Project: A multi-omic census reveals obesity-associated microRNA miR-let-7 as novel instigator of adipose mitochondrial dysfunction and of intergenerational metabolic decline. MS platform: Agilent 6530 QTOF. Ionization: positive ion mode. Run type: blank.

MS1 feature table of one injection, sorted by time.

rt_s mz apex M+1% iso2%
500 179.125 7.7e2 - -
500 122.093 3.3e3 - -
500 434.198 2.5e3 - -
500 460.291 1.5e3 - -
500 643.113 1.4e3 - -
500 465.250 1.1e3 - -
500 540.445 1.0e3 - -
500 275.273 9.6e2 - -
500 703.562 9.5e2 56 -
500 380.333 9.4e2 - -
500 722.501 8.1e2 - -
501 200.237 3.0e3 - -
501 331.210 2.5e3 23 -
501 356.353 1.7e3 33 -
501 290.271 1.7e3 - -
501 301.286 1.2e3 - -
501 214.252 1.1e3 - -
501 380.340 9.9e2 - -
501 246.239 9.7e2 - -
501 147.114 7.8e2 - -
501 230.249 3.4e3 - -
501 332.330 2.6e3 - -
501 298.346 2.6e3 - -
501 478.321 1.7e3 - -
501 362.337 1.2e3 - -
501 309.223 9.5e2 - -
501 124.085 8.2e2 - -
501 479.316 8.0e2 - -
501 302.297 1.2e3 - -
501 485.197 8.5e2 - -
502 114.068 2.2e3 - -
502 402.360 1.8e3 - -
502 1013.671 9.8e2 - -
502 140.069 9.6e2 - -
502 118.086 2.7e3 - -
502 149.124 1.2e3 - -
502 405.304 9.3e2 - -
502 998.693 8.4e2 - -
502 685.204 1.3e3 - -
502 473.269 9.7e2 - -
503 722.506 9.6e2 - -
503 567.298 7.9e2 - -
503 430.389 2.2e3 - -
503 645.470 1.1e3 - -
503 667.474 8.4e2 - -
503 758.219 8.2e2 - -
503 195.124 1.5e3 - -
503 689.495 8.0e2 - -
504 459.279 1.1e3 - -
504 448.348 1.2e3 - -
504 370.250 8.7e2 - -
504 684.202 1.7e3 - -
504 392.289 1.1e3 - -
504 471.270 1.0e3 - -
504 901.434 9.8e2 - -
504 215.124 9.6e2 - -
504 992.745 8.5e2 - -
504 759.222 7.7e2 - -
505 894.486 1.7e3 63 39
505 263.077 1.4e3 - -
505 645.462 9.7e2 - -
505 100.157 1.7e3 - -
505 426.313 1.5e3 - -
505 394.350 9.1e2 - -
505 147.987 8.9e2 - -
505 388.394 3.3e3 27 -
505 458.284 2.3e3 - -
505 623.956 1.4e3 - -
505 686.202 1.2e3 46 -
506 335.224 1.6e3 - -
506 294.181 1.1e3 - -
506 159.025 8.8e2 - -
506 355.275 7.9e2 - -
506 645.966 8.8e2 - -
506 350.326 8.5e2 - -
506 171.072 8.0e2 - -
506 601.444 1.3e3 - -
506 685.202 9.9e2 - -
506 501.166 9.9e2 - -
506 167.033 8.7e2 - -
506 369.248 8.1e2 - -
506 647.942 7.9e2 - -
506 314.290 7.8e2 - -
507 435.329 1.2e3 - -
507 459.283 1.1e3 - -
507 623.456 1.0e3 - -
507 554.182 8.1e2 - -
507 391.285 3.0e3 - -
507 441.528 9.3e2 - -
507 90.935 8.6e2 - -
507 360.345 8.5e2 - -
508 634.447 1.0e3 - -
508 227.123 1.7e3 - -
508 426.313 1.7e3 - -
508 64.082 1.6e3 - -
508 450.322 1.2e3 - -
508 332.326 8.5e2 - -
508 434.192 1.0e3 - -
508 582.866 8.0e2 - -
509 443.306 1.8e3 - -
509 703.477 1.4e3 71 -
509 623.450 1.2e3 - -
509 327.200 1.0e3 - -
509 239.151 9.2e2 - -
509 270.979 9.1e2 - -
509 915.417 7.6e2 - -
509 550.627 1.2e3 - -
509 100.184 1.1e3 - -
509 128.151 1.1e3 - -
509 698.517 9.0e2 - -
509 455.293 2.4e3 - -
509 473.279 1.1e3 - -
509 509.283 9.9e2 - -
509 406.303 9.6e2 - -
509 332.330 9.2e2 - -
509 64.104 8.8e2 - -
510 447.346 3.2e3 - -
510 601.443 1.2e3 92 -
510 377.227 9.8e2 - -
510 579.930 8.5e2 - -
510 425.348 8.5e2 - -
510 352.338 1.6e3 - -
510 456.302 9.6e2 - -
510 481.245 7.7e2 - -
510 294.940 1.7e3 - -
510 147.078 1.1e3 - -
510 473.264 1.1e3 - -
510 471.267 1.1e3 - -
510 360.347 8.1e2 - -
511 944.993 1.6e3 - -
511 149.122 9.6e2 - -
511 144.035 7.9e2 - -
511 342.373 2.3e3 33 -
511 448.344 1.1e3 - -
512 276.169 1.8e3 - -
512 557.418 1.3e3 - -
512 684.206 1.2e3 - -
512 459.277 1.1e3 - -
512 427.291 8.8e2 - -
512 195.123 1.4e3 - -
512 274.269 1.0e3 - -
512 167.035 9.6e2 - -
512 378.899 8.3e2 - -
513 434.199 9.8e2 - -
513 557.916 9.0e2 - -
513 271.187 2.9e3 - -
513 249.208 2.3e3 22 -
513 535.398 1.0e3 - -
513 229.273 9.5e2 - -
513 722.505 1.2e3 - -
513 634.440 7.8e2 - -
514 159.026 1.3e3 - -
514 448.349 1.1e3 - -
514 64.104 8.4e2 - -
514 284.330 8.1e2 - -
514 579.425 1.4e3 - -
514 899.440 1.4e3 - -
515 459.283 1.1e3 - -
515 102.209 8.6e2 - -
515 370.250 8.6e2 - -
515 332.333 8.5e2 - -
515 694.144 8.3e2 - -
515 480.235 2.3e3 41 -
515 294.940 1.7e3 - -
515 766.529 1.3e3 49 -
515 136.057 1.2e3 - -
515 100.184 1.1e3 - -
515 407.204 1.1e3 - -
515 424.363 8.0e2 - -
516 294.180 1.6e3 - -
516 147.079 1.2e3 - -
516 550.627 9.2e2 - -
516 455.299 2.4e3 - -
516 363.215 1.1e3 - -
516 331.204 8.2e2 - -
516 227.129 1.6e3 - -
516 766.536 1.2e3 - -
517 678.475 1.2e3 - -
517 229.274 1.0e3 - -
517 406.298 9.0e2 - -
517 456.304 8.8e2 - -
517 424.489 7.8e2 - -
517 239.152 7.6e2 - -
517 145.080 2.5e3 - -
517 535.402 1.1e3 - -
517 407.209 8.7e2 - -
518 435.330 1.2e3 - -
518 448.353 1.1e3 - -
518 469.418 9.3e2 - -
518 186.980 8.8e2 - -
519 104.107 1.4e3 - -
519 360.340 1.2e3 - -
519 150.027 1.4e3 - -
519 770.841 1.1e3 - -
519 393.295 8.6e2 - -
519 343.295 8.4e2 - -
519 271.155 8.3e2 - -
520 147.076 1.3e3 - -
520 513.386 1.2e3 - -
520 838.838 9.6e2 - -
520 418.307 8.4e2 - -
520 239.149 7.6e2 - -
520 343.373 8.0e2 - -
520 371.163 7.7e2 - -
521 59.061 1.8e3 - -
521 485.190 1.8e3 - -
521 304.299 1.2e3 - -
521 331.211 9.6e2 - -
521 941.705 9.5e2 - -
521 392.283 9.5e2 - -
521 370.249 8.8e2 - -
522 678.468 9.0e2 - -
522 456.309 8.4e2 - -
522 383.204 2.2e3 - -
522 273.167 1.1e3 - -
522 540.446 1.0e3 - -
522 998.704 7.8e2 - -
523 227.125 1.9e3 - -
523 408.368 1.1e3 36 -
523 124.087 1.0e3 - -
523 103.131 1.5e3 - -
523 496.421 1.3e3 - -
523 159.022 1.1e3 - -
523 906.824 9.9e2 - -
523 229.269 1.1e3 - -
523 361.221 1.0e3 - -
523 167.032 9.2e2 - -
523 408.363 9.0e2 43 -
524 452.395 1.5e3 - -
524 501.163 1.2e3 - -
524 329.190 8.1e2 - -
524 57.071 1.9e3 - -
524 276.168 1.8e3 - -
524 469.417 1.7e3 - -
524 64.103 1.0e3 - -
524 274.275 8.8e2 - -
524 999.697 7.8e2 - -
524 294.937 1.7e3 - -
524 294.180 1.4e3 - -
524 273.170 1.2e3 - -
524 1011.672 8.4e2 - -
524 328.385 8.1e2 - -
524 118.120 7.9e2 - -
525 438.499 1.3e3 33 -
525 147.080 1.1e3 - -
525 341.361 1.1e3 - -
525 122.092 2.3e3 - -
525 685.205 7.6e2 - -
526 158.153 1.3e3 - -
526 703.560 8.3e2 - -
526 838.841 8.1e2 - -
526 167.036 1.0e3 - -
526 271.153 8.8e2 - -
526 370.253 8.0e2 - -
527 422.324 2.6e3 - -
527 195.125 1.5e3 - -
527 200.238 8.8e2 - -
527 284.333 8.4e2 - -
527 392.287 7.8e2 - -
527 876.657 7.7e2 62 -
528 304.299 1.0e3 - -
528 178.122 1.1e3 - -
528 242.925 1.3e3 - -
528 102.210 8.3e2 - -
528 135.006 7.7e2 - -
529 663.452 8.0e2 - -
529 294.941 1.4e3 - -
530 427.301 9.7e2 - -
530 100.185 1.1e3 - -
530 298.345 9.8e2 - -
530 128.154 7.6e2 - -
530 426.317 1.3e3 - -
530 159.026 1.0e3 - -
530 331.212 8.8e2 - -
530 257.303 1.4e3 - -
530 501.167 1.2e3 25 -
530 496.424 1.0e3 - -
530 173.077 8.0e2 - -
531 227.127 2.1e3 - -
531 392.287 7.9e2 - -
531 239.149 9.0e2 - -
531 425.297 8.0e2 - -
531 407.201 1.1e3 - -
531 716.548 1.1e3 56 -
532 227.123 1.9e3 - -
532 452.522 1.5e3 - -
532 672.522 1.4e3 - -
532 406.314 1.2e3 - -
532 810.556 9.7e2 - -
532 144.038 7.6e2 - -
532 430.918 2.2e3 - -
532 426.311 1.8e3 - -
532 261.133 1.6e3 - -
532 509.283 9.5e2 - -
532 274.271 8.2e2 - -
533 425.216 2.1e3 31 -
533 136.056 1.3e3 - -
533 122.093 2.1e3 - -
533 496.413 8.2e2 - -
533 102.209 8.0e2 - -
533 403.233 1.7e3 - -
533 90.508 8.3e2 - -
534 332.331 8.1e2 - -
534 195.125 1.3e3 - -
534 103.133 1.5e3 - -
534 273.167 1.3e3 - -
534 360.340 1.1e3 - -
534 341.360 9.1e2 - -
535 628.498 1.9e3 34 -
535 276.169 1.6e3 - -
535 435.336 1.1e3 - -
535 393.299 1.0e3 - -
535 480.235 2.3e3 - -
535 455.302 2.0e3 - -
535 143.960 1.0e3 - -
535 634.451 9.6e2 - -
535 370.256 8.5e2 - -
535 434.201 8.1e2 - -
535 392.283 7.6e2 - -
536 383.204 1.1e3 - -
536 434.193 9.9e2 - -
536 124.086 9.7e2 - -
536 149.124 8.5e2 - -
536 328.385 7.6e2 - -
536 217.105 2.6e3 - -
536 362.926 2.2e3 - -
536 584.473 2.2e3 42 -
536 294.939 1.6e3 - -
536 435.340 1.1e3 - -
536 468.413 7.7e2 - -
536 405.299 2.2e3 - -
536 261.135 1.5e3 - -
536 459.281 1.1e3 - -
536 360.345 9.0e2 - -
536 1011.674 8.0e2 - -
537 100.156 2.2e3 - -
537 485.192 2.2e3 27 -
537 128.152 1.0e3 - -
537 406.306 1.0e3 - -
537 941.704 9.6e2 - -
537 215.126 7.9e2 - -
537 443.306 2.4e3 - -
537 540.446 2.3e3 43 -
537 229.271 1.3e3 - -
538 136.054 1.0e3 - -
538 159.027 9.3e2 - -
538 545.399 8.3e2 - -
538 496.421 2.7e3 - -
538 227.125 2.3e3 - -
538 242.926 1.1e3 - -
538 274.275 1.0e3 - -
538 298.342 8.8e2 - -
538 418.305 8.2e2 - -
538 413.321 3.0e3 26 -
538 408.368 2.8e3 34 -
538 364.342 2.4e3 - -
538 369.296 2.3e3 - -
538 501.374 1.6e3 42 -
538 497.418 1.0e3 - -
538 195.121 9.8e2 - -
538 360.340 8.1e2 - -
539 452.395 3.2e3 30 -
539 217.103 2.2e3 - -
539 468.405 9.1e2 - -
539 457.340 3.3e3 38 -
539 340.359 2.7e3 - -
539 257.306 1.1e3 - -
539 128.150 9.2e2 - -
539 347.316 8.0e2 - -
540 195.126 1.0e3 - -
540 298.349 7.8e2 - -
540 159.022 1.1e3 - -
540 270.977 8.4e2 - -
540 178.122 8.1e2 - -
540 64.106 7.8e2 - -
540 894.486 7.6e2 56 -
540 406.296 9.5e2 - -
541 229.273 1.1e3 - -
541 407.207 9.4e2 - -
541 1013.668 8.5e2 - -
541 418.300 1.0e3 - -
541 468.414 9.1e2 - -
541 702.215 8.8e2 - -
541 298.345 8.7e2 - -
541 385.281 8.0e2 - -
542 383.206 1.0e3 - -
542 261.136 1.3e3 - -
543 426.314 1.5e3 - -
543 186.982 1.4e3 - -
543 158.153 1.1e3 - -
543 195.123 1.2e3 - -
543 391.285 2.0e3 - -
543 352.342 1.1e3 - -
543 144.035 8.6e2 - -
544 459.280 8.8e2 - -
544 329.196 9.0e2 - -
544 684.203 8.3e2 - -
545 352.335 1.3e3 - -
545 383.201 9.7e2 - -
545 159.026 9.1e2 - -
